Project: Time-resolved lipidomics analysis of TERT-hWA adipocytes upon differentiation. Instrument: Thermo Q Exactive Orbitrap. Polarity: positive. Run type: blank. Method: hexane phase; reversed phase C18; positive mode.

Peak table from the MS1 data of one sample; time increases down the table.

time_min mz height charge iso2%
11.48 569.4554 6.6e4 - -
11.48 438.3492 5.6e4 - -
11.48 267.1207 3.3e4 - -
11.48 329.1576 3.1e4 - -
11.48 356.9097 2.9e4 - -
11.53 271.0330 7.4e4 - -
11.53 908.2390 6.5e4 1 -
11.53 517.4619 5.8e4 - -
11.53 964.7857 2.9e4 - -
11.57 639.4968 1.6e5 1 -
11.57 662.5726 1.4e5 1 -
11.57 760.5311 1.2e5 1 -
11.57 655.4705 8.7e4 - -
11.57 482.2881 3.1e4 - -
11.57 516.4272 3.0e4 - -
11.62 799.5277 1.3e5 - -
11.62 794.5729 9.2e4 - -
11.62 822.6040 7.8e4 - -
11.62 848.2719 6.7e4 - -
11.62 546.4890 6.6e4 - -
11.62 591.4020 3.8e4 - -
11.62 276.2172 3.7e4 - -
11.62 574.5208 3.1e4 - -
11.66 468.8155 7.4e4 - -
11.66 666.5312 7.0e4 - -
11.66 671.4866 5.8e4 - -
11.66 284.9936 3.6e4 - -
11.66 280.1756 3.3e4 - -
11.66 257.0998 3.1e4 - -
11.66 313.2354 2.7e4 - -
11.66 288.2536 2.4e4 - -
11.71 1096.0464 1.8e5 1 -
11.71 596.6096 1.0e5 - -
11.71 559.4727 4.8e4 - -
11.71 326.3420 3.1e4 - -
11.71 286.2016 3.0e4 - -
11.71 544.8933 2.5e4 - -
11.75 610.6252 1.8e5 1 -
11.75 949.7933 4.6e4 - -
11.75 388.2546 4.5e4 - -
